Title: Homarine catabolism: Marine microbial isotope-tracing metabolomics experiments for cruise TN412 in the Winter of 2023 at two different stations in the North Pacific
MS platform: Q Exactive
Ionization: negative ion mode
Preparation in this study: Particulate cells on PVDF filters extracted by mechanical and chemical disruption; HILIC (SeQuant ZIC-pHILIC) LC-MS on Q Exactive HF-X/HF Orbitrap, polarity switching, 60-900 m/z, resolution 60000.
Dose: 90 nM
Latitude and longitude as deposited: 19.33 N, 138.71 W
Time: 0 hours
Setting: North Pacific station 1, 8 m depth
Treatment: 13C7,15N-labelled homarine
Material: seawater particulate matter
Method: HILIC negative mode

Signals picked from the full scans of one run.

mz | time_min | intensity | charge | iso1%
61.987 | 6.07 | 3.7e7 | 1 | 0
146.965 | 6.10 | 9.3e5 | - | -
106.040 | 6.13 | 1.5e6 | - | -
80.964 | 6.13 | 6.6e5 | - | -
83.024 | 6.13 | 4.8e5 | - | -
109.040 | 6.13 | 3.2e5 | - | -
107.035 | 6.13 | 2.6e5 | - | -
61.001 | 6.18 | 4.9e5 | - | -
71.013 | 6.27 | 4.8e5 | - | -
107.035 | 6.30 | 2.8e5 | - | -
106.040 | 6.52 | 1.2e6 | - | -
83.024 | 6.52 | 4.3e5 | - | -
61.001 | 6.52 | 3.6e5 | - | -
61.987 | 6.69 | 3.9e6 | - | -
80.964 | 6.71 | 4.2e5 | - | -
106.040 | 6.77 | 7.4e5 | 1 | 6
61.987 | 6.98 | 2.9e6 | - | -
80.964 | 7.11 | 6.2e5 | - | -
80.964 | 7.18 | 4.8e5 | - | -
94.980 | 7.24 | 2.7e6 | - | -
106.040 | 7.28 | 1.6e6 | - | -
83.024 | 7.28 | 3.5e5 | - | -
107.035 | 7.28 | 3.2e5 | - | -
132.056 | 7.28 | 2.5e5 | - | -
109.040 | 7.28 | 2.4e5 | - | -
89.023 | 7.29 | 2.1e6 | 1 | 4
80.964 | 7.31 | 5.2e5 | - | -
61.987 | 7.47 | 1.2e7 | - | -
162.959 | 7.47 | 1.4e6 | - | -
122.967 | 7.47 | 1.3e6 | - | -
188.939 | 7.47 | 1.3e6 | - | -
228.932 | 7.47 | 1.2e6 | - | -
100.985 | 7.47 | 1.1e6 | - | -
146.965 | 7.47 | 6.0e5 | - | -
166.957 | 7.47 | 5.5e5 | - | -
80.011 | 7.47 | 4.9e5 | - | -
116.928 | 7.47 | 3.5e5 | - | -
96.959 | 7.47 | 3.5e5 | - | -
61.002 | 7.57 | 2.5e5 | - | -
106.040 | 7.58 | 5.9e5 | - | -
106.040 | 7.66 | 5.8e5 | - | -
61.002 | 7.72 | 2.9e5 | - | -
80.964 | 7.91 | 4.7e5 | - | -
116.928 | 7.91 | 2.5e5 | - | -
61.987 | 7.92 | 2.5e6 | - | -
106.040 | 7.97 | 5.7e5 | - | -
248.973 | 8.12 | 9.9e7 | 1 | 2
61.987 | 8.12 | 1.8e7 | - | -
162.959 | 8.12 | 5.9e6 | - | -
228.932 | 8.12 | 5.6e6 | - | -
188.939 | 8.12 | 5.1e6 | - | -
122.967 | 8.12 | 4.9e6 | - | -
100.985 | 8.12 | 2.7e6 | - | -
166.957 | 8.12 | 1.9e6 | - | -
80.011 | 8.12 | 1.2e6 | - | -
146.965 | 8.12 | 1.1e6 | - | -
96.959 | 8.12 | 7.1e5 | - | -
116.928 | 8.12 | 5.8e5 | - | -
249.970 | 8.12 | 5.7e5 | - | -
144.975 | 8.12 | 5.0e5 | - | -
80.964 | 8.13 | 4.2e5 | - | -
61.987 | 8.16 | 2.4e6 | - | -
106.040 | 8.23 | 2.9e5 | - | -
61.987 | 8.26 | 2.5e6 | - | -
80.964 | 8.26 | 4.2e5 | - | -
124.990 | 8.33 | 2.6e5 | - | -
80.964 | 8.38 | 5.0e5 | - | -
61.987 | 8.39 | 2.5e6 | - | -
162.041 | 8.39 | 2.6e5 | - | -
128.034 | 8.41 | 1.0e6 | 1 | 5
124.990 | 8.43 | 9.5e5 | - | -
61.001 | 8.43 | 2.5e5 | - | -
106.040 | 8.46 | 2.9e5 | - | -
139.016 | 8.55 | 2.7e5 | - | -
166.054 | 8.67 | 2.3e6 | - | -
128.034 | 8.73 | 6.6e5 | - | -
116.928 | 8.78 | 2.9e5 | - | -
180.052 | 8.80 | 2.7e5 | - | -
106.040 | 8.80 | 2.5e5 | - | -
76.969 | 8.84 | 3.4e5 | - | -
61.987 | 8.95 | 2.6e6 | - | -
76.969 | 9.00 | 3.6e5 | - | -
150.041 | 9.03 | 6.9e5 | - | -
80.964 | 9.06 | 7.1e5 | - | -
75.008 | 9.07 | 5.5e5 | - | -
80.964 | 9.18 | 4.9e5 | - | -
61.987 | 9.19 | 2.5e6 | - | -
172.957 | 9.24 | 4.1e5 | - | -
76.969 | 9.35 | 3.4e5 | - | -
106.040 | 9.36 | 3.1e5 | - | -
182.824 | 9.58 | 1.7e6 | - | -
180.826 | 9.58 | 9.6e5 | - | -
61.995 | 9.59 | 6.9e6 | - | -
178.844 | 9.59 | 5.1e5 | - | -
158.844 | 9.61 | 3.1e5 | - | -
115.075 | 9.61 | 2.5e5 | - | -
252.884 | 9.64 | 3.4e5 | - | -
162.840 | 9.64 | 2.5e5 | - | -
266.735 | 9.65 | 5.5e5 | 1 | 10
160.842 | 9.65 | 5.2e5 | - | -
177.869 | 9.65 | 2.3e5 | - | -
155.001 | 9.67 | 3.3e5 | - | -
93.033 | 9.68 | 3.7e5 | - | -
80.916 | 9.70 | 4.7e7 | - | -
78.918 | 9.70 | 3.8e7 | - | -
62.996 | 9.72 | 5.2e6 | 1 | 2
142.916 | 9.72 | 4.4e6 | - | -
140.918 | 9.72 | 4.0e6 | - | -
61.987 | 9.72 | 1.1e6 | - | -
61.001 | 9.76 | 5.8e5 | - | -
262.739 | 9.79 | 1.3e6 | 1 | 15
180.842 | 9.79 | 6.0e5 | - | -
254.882 | 9.79 | 3.8e5 | - | -
61.017 | 9.79 | 2.3e5 | - | -
184.822 | 9.81 | 8.9e5 | - | -
260.741 | 9.81 | 4.2e5 | - | -
61.002 | 9.86 | 3.3e5 | - | -
106.040 | 9.86 | 3.2e5 | - | -
73.028 | 9.95 | 3.3e5 | - | -
61.987 | 9.98 | 1.5e6 | - | -
80.964 | 9.98 | 5.9e5 | - | -
61.987 | 10.04 | 1.6e6 | - | -
106.040 | 10.10 | 3.0e5 | - | -
61.001 | 10.17 | 3.0e5 | - | -
74.993 | 10.17 | 2.9e5 | - | -
197.808 | 10.30 | 3.1e5 | - | -
182.930 | 10.30 | 2.4e5 | - | -
94.924 | 10.36 | 4.9e5 | - | -
98.966 | 10.36 | 4.5e5 | - | -
244.083 | 10.40 | 1.5e6 | 1 | 11
155.910 | 10.40 | 6.6e5 | - | -
106.040 | 10.40 | 3.6e5 | - | -
155.001 | 10.41 | 1.6e6 | - | -
208.934 | 10.41 | 4.0e5 | - | -
94.924 | 10.43 | 6.6e5 | - | -
157.908 | 10.43 | 5.5e5 | 1 | 15
138.874 | 10.44 | 3.2e5 | - | -
136.877 | 10.46 | 3.0e5 | - | -
61.987 | 10.47 | 2.0e6 | - | -
94.924 | 10.47 | 1.0e6 | - | -
197.808 | 10.47 | 4.1e5 | - | -
136.891 | 10.47 | 3.5e5 | - | -
246.057 | 10.50 | 3.8e5 | - | -
94.924 | 10.55 | 1.0e6 | - | -
131.889 | 10.55 | 3.4e5 | - | -
146.866 | 10.56 | 2.4e5 | - | -
144.869 | 10.58 | 2.5e5 | - | -
61.987 | 10.66 | 1.3e6 | - | -
61.987 | 10.81 | 1.5e6 | - | -
92.927 | 10.91 | 3.9e6 | - | -
94.924 | 10.91 | 2.7e6 | - | -
96.921 | 10.91 | 4.4e5 | - | -
134.894 | 10.92 | 1.1e6 | - | -
167.020 | 11.06 | 3.7e5 | 1 | 7
135.029 | 11.09 | 3.3e5 | 1 | 5
195.976 | 11.24 | 3.5e5 | - | -
89.969 | 11.27 | 2.8e5 | - | -
193.979 | 11.27 | 2.5e5 | - | -
70.945 | 11.28 | 1.6e6 | - | -
72.942 | 11.28 | 1.3e6 | - | -
140.975 | 11.28 | 3.9e5 | - | -
142.972 | 11.28 | 3.8e5 | - | -
87.972 | 11.28 | 3.3e5 | - | -
184.007 | 11.30 | 3.4e5 | - | -
74.939 | 11.30 | 2.8e5 | - | -
61.987 | 11.32 | 8.6e6 | - | -
96.969 | 11.36 | 5.1e6 | 1 | 1
88.003 | 11.38 | 3.6e5 | - | -
130.888 | 11.40 | 6.3e6 | 1 | 12
128.891 | 11.40 | 5.3e6 | 1 | 13
94.924 | 11.40 | 8.1e5 | - | -
146.866 | 11.40 | 5.0e5 | - | -
144.869 | 11.40 | 4.8e5 | - | -
134.883 | 11.40 | 4.0e5 | - | -
155.910 | 11.41 | 9.2e5 | 1 | 11
110.925 | 11.41 | 4.1e5 | 1 | 16
115.003 | 11.43 | 4.6e5 | 1 | 6
106.040 | 11.47 | 3.6e5 | - | -
74.993 | 11.49 | 6.9e5 | - | -
129.018 | 11.49 | 4.2e5 | 1 | 5
166.054 | 11.50 | 4.5e5 | 1 | 7
90.970 | 11.52 | 3.2e5 | - | -
76.969 | 11.52 | 2.8e5 | - | -
61.987 | 11.65 | 2.6e6 | - | -
61.001 | 11.66 | 3.8e5 | - | -
95.975 | 11.66 | 2.8e5 | - | -
96.976 | 11.69 | 3.0e5 | - | -
134.960 | 11.69 | 2.4e5 | 1 | 12
154.947 | 11.71 | 1.3e6 | - | -
95.979 | 11.71 | 5.0e5 | 1 | 15
94.980 | 11.73 | 8.7e6 | - | -
172.957 | 11.73 | 3.1e6 | - | -
76.969 | 11.73 | 1.1e6 | - | -
232.925 | 11.73 | 3.6e5 | - | -
115.003 | 11.74 | 1.3e6 | - | -
208.934 | 11.74 | 5.3e5 | - | -
71.013 | 11.74 | 3.6e5 | - | -
173.957 | 11.74 | 3.1e5 | 1 | 20
61.987 | 11.76 | 2.5e6 | - | -
124.006 | 11.76 | 1.1e6 | - | -
80.964 | 11.76 | 4.2e5 | - | -
128.032 | 11.80 | 1.3e6 | - | -
61.987 | 11.90 | 2.1e6 | - | -
87.044 | 11.95 | 2.4e5 | - | -
267.073 | 12.04 | 3.1e6 | 1 | 10
145.061 | 12.05 | 7.7e5 | 1 | 8
106.040 | 12.05 | 3.0e5 | - | -
76.969 | 12.13 | 4.0e5 | - | -
61.001 | 12.19 | 3.2e5 | - | -
341.109 | 12.22 | 3.3e5 | - | -
165.019 | 12.25 | 1.9e6 | - | -
121.029 | 12.27 | 9.5e5 | 1 | 7
61.001 | 12.37 | 3.1e5 | - | -
90.970 | 12.43 | 3.4e5 | - | -
90.970 | 12.57 | 3.5e5 | - | -
80.964 | 12.65 | 4.0e5 | - | -
61.987 | 12.68 | 1.6e6 | - | -
102.055 | 12.70 | 5.4e5 | - | -
91.021 | 12.75 | 2.3e5 | - | -
146.045 | 12.76 | 5.0e6 | 1 | 6
102.055 | 12.76 | 7.0e5 | 1 | 6
128.034 | 12.76 | 6.8e5 | - | -
168.027 | 12.76 | 4.2e5 | - | -
186.025 | 12.78 | 3.2e5 | - | -
87.044 | 12.85 | 2.5e5 | - | -
317.055 | 12.88 | 5.7e5 | 1 | 10
132.029 | 13.01 | 3.9e5 | - | -
61.987 | 13.07 | 1.5e6 | - | -
61.001 | 13.18 | 2.9e5 | - | -
80.964 | 13.20 | 3.5e5 | - | -
61.001 | 13.23 | 3.9e5 | - | -
61.987 | 13.26 | 1.4e6 | - | -
61.987 | 13.40 | 1.5e6 | - | -
61.001 | 13.40 | 3.7e5 | - | -
147.029 | 13.40 | 3.2e5 | - | -
117.018 | 13.42 | 6.7e5 | 1 | 6
61.987 | 13.50 | 1.4e6 | - | -
116.928 | 13.60 | 3.4e5 | - | -
133.013 | 13.65 | 1.0e6 | 1 | 5
61.987 | 13.70 | 1.5e6 | - | -
140.965 | 13.73 | 2.7e5 | - | -
61.987 | 13.79 | 1.4e6 | - | -
106.040 | 13.81 | 3.2e5 | - | -
175.024 | 13.93 | 3.0e5 | - | -
74.993 | 13.96 | 7.8e5 | - | -
103.003 | 14.04 | 2.4e5 | - | -
80.964 | 14.06 | 4.9e5 | - | -
106.040 | 14.06 | 2.7e5 | - | -
61.987 | 14.07 | 1.4e6 | - | -
165.019 | 14.07 | 8.1e5 | 1 | 11
121.029 | 14.07 | 2.6e5 | - | -
133.013 | 14.09 | 8.7e5 | 1 | 6
106.040 | 14.15 | 4.0e5 | - | -
90.970 | 14.17 | 4.2e5 | - | -
80.964 | 14.20 | 4.5e5 | - | -
74.993 | 14.31 | 7.7e5 | - | -
61.987 | 14.52 | 1.2e6 | - | -
61.001 | 14.52 | 2.6e5 | - | -
61.987 | 14.63 | 1.2e6 | - | -
132.983 | 14.68 | 3.4e5 | - | -
106.040 | 14.71 | 4.8e5 | - | -
90.970 | 14.79 | 4.5e5 | - | -
61.001 | 14.89 | 2.4e5 | - | -
103.998 | 14.92 | 5.4e5 | - | -
116.928 | 14.98 | 4.3e5 | - | -
103.998 | 14.99 | 7.1e5 | - | -
118.941 | 15.02 | 4.7e5 | - | -
61.115 | 15.04 | 3.1e5 | - | -
98.955 | 15.09 | 4.6e7 | - | -
98.963 | 15.09 | 9.4e6 | - | -
79.956 | 15.09 | 5.0e6 | - | -
314.865 | 15.09 | 1.7e6 | - | -
216.897 | 15.09 | 6.6e5 | - | -
96.959 | 15.10 | 1.0e9 | - | -
97.958 | 15.10 | 8.0e6 | - | -
195.927 | 15.10 | 2.7e6 | - | -
96.712 | 15.10 | 9.8e5 | - | -
97.207 | 15.10 | 9.5e5 | - | -
330.842 | 15.10 | 5.7e5 | - | -
194.927 | 15.12 | 1.5e8 | 1 | 0
176.916 | 15.12 | 1.5e6 | - | -
198.919 | 15.12 | 4.9e5 | - | -
505.856 | 15.12 | 4.8e5 | - | -
174.937 | 15.12 | 3.4e5 | - | -
292.895 | 15.13 | 1.5e6 | - | -
316.861 | 15.13 | 5.3e5 | - | -
100.959 | 15.13 | 4.5e5 | - | -
96.888 | 15.13 | 4.0e5 | - | -
97.963 | 15.15 | 1.8e6 | - | -
97.009 | 15.15 | 6.7e5 | - | -
61.001 | 15.16 | 9.2e5 | - | -
213.073 | 15.16 | 3.9e5 | - | -
81.952 | 15.18 | 6.0e5 | - | -
216.909 | 15.19 | 1.2e6 | - | -
80.964 | 15.19 | 7.3e5 | - | -
96.942 | 15.21 | 1.8e6 | - | -
115.075 | 15.22 | 3.6e5 | - | -
61.995 | 15.24 | 9.2e6 | - | -
96.977 | 15.27 | 1.1e6 | - | -
61.987 | 15.29 | 1.9e6 | - | -
61.996 | 15.30 | 9.1e5 | - | -
103.998 | 15.30 | 8.0e5 | - | -
96.942 | 15.32 | 9.2e5 | - | -
62.996 | 15.38 | 6.3e6 | - | -
61.002 | 15.38 | 5.8e5 | - | -
118.941 | 15.41 | 4.5e5 | - | -
136.939 | 15.43 | 5.4e5 | - | -
61.017 | 15.43 | 3.3e5 | - | -
61.001 | 15.46 | 6.6e5 | - | -
61.987 | 15.59 | 1.2e6 | - | -
88.987 | 15.70 | 2.9e6 | 1 | 3
116.928 | 15.85 | 5.6e5 | - | -
74.993 | 15.85 | 4.9e5 | - | -
61.987 | 15.88 | 1.1e6 | - | -
118.941 | 15.93 | 3.2e5 | - | -
106.040 | 15.98 | 1.1e6 | 1 | 4
175.024 | 15.98 | 3.8e5 | 1 | 10
107.035 | 15.98 | 3.0e5 | - | -
109.040 | 15.98 | 2.4e5 | - | -
118.941 | 15.99 | 3.3e5 | - | -
61.001 | 16.02 | 3.2e5 | - | -
80.964 | 16.11 | 4.0e5 | - | -
61.987 | 16.27 | 1.2e6 | - | -
61.001 | 16.32 | 2.9e5 | - | -
61.987 | 16.37 | 1.1e6 | - | -
135.944 | 16.42 | 3.0e5 | - | -
116.928 | 16.48 | 9.2e5 | - | -
106.040 | 16.49 | 4.7e5 | - | -
61.987 | 16.53 | 1.2e6 | - | -
80.964 | 16.53 | 6.8e5 | - | -
61.001 | 16.70 | 4.2e5 | - | -
106.040 | 16.76 | 4.0e5 | - | -
90.970 | 16.81 | 4.2e5 | - | -
80.964 | 16.92 | 4.2e5 | - | -
94.980 | 16.98 | 6.7e5 | - | -
90.970 | 17.25 | 5.0e5 | - | -
166.054 | 17.25 | 2.4e5 | - | -
116.928 | 17.36 | 1.4e6 | - | -
80.964 | 17.36 | 7.1e5 | - | -
106.040 | 17.40 | 6.0e5 | - | -
61.987 | 17.42 | 1.1e6 | - | -
90.970 | 17.42 | 4.8e5 | - | -
209.009 | 17.53 | 5.2e5 | 1 | 10
132.983 | 17.58 | 2.9e5 | - | -
132.983 | 17.66 | 3.0e5 | - | -
74.993 | 17.77 | 8.1e5 | - | -
117.928 | 17.77 | 3.1e5 | - | -
116.928 | 17.78 | 2.6e6 | - | -
94.992 | 17.80 | 3.7e5 | - | -
61.001 | 17.91 | 3.8e5 | - | -
106.040 | 17.99 | 4.8e5 | - | -
94.979 | 18.04 | 6.2e5 | - | -
90.970 | 18.05 | 4.6e5 | - | -
112.936 | 18.13 | 3.1e5 | - | -
80.964 | 18.35 | 4.0e5 | - | -
90.970 | 18.36 | 4.3e5 | - | -
61.987 | 18.43 | 9.2e5 | - | -
94.992 | 18.55 | 4.5e5 | - | -
90.970 | 18.55 | 4.5e5 | - | -
94.980 | 18.57 | 5.4e5 | - | -
90.970 | 18.68 | 4.4e5 | - | -
96.959 | 18.73 | 3.3e5 | - | -
94.992 | 18.79 | 4.7e5 | - | -
94.979 | 18.81 | 5.6e5 | - | -
116.928 | 18.84 | 8.0e5 | - | -
90.970 | 18.84 | 4.6e5 | - | -
61.987 | 18.90 | 9.0e5 | - | -
260.874 | 19.15 | 2.5e5 | - | -
238.892 | 19.17 | 2.7e6 | - | -
118.941 | 19.17 | 7.4e5 | - | -
158.925 | 19.18 | 5.1e5 | - | -
116.928 | 19.20 | 9.1e5 | - | -
94.980 | 19.34 | 5.3e5 | - | -
61.001 | 19.36 | 3.1e5 | - | -
61.987 | 19.48 | 8.5e5 | - | -
116.928 | 19.54 | 8.1e5 | - | -
90.970 | 19.56 | 4.7e5 | - | -
80.964 | 19.56 | 4.3e5 | - | -
74.993 | 19.59 | 7.7e5 | - | -
61.001 | 19.61 | 4.0e5 | - | -
106.040 | 19.67 | 6.3e5 | - | -
83.024 | 19.69 | 2.8e5 | - | -
109.040 | 19.69 | 2.7e5 | - | -
94.980 | 19.75 | 5.0e5 | - | -
61.987 | 19.77 | 7.4e5 | - | -
90.970 | 19.86 | 4.7e5 | - | -
61.987 | 19.88 | 7.6e5 | - | -
94.980 | 19.94 | 5.1e5 | - | -
90.970 | 20.02 | 4.3e5 | - | -
116.928 | 20.03 | 6.6e5 | - | -
61.987 | 20.06 | 7.9e5 | - | -
80.964 | 20.08 | 3.9e5 | - | -
94.992 | 20.10 | 7.3e5 | - | -
74.993 | 20.14 | 7.9e5 | - | -
90.970 | 20.14 | 4.7e5 | - | -
61.001 | 20.14 | 2.9e5 | - | -
96.959 | 20.24 | 7.3e5 | - | -
134.894 | 20.24 | 2.5e5 | - | -
106.040 | 20.35 | 7.4e5 | - | -
83.024 | 20.35 | 2.9e5 | - | -
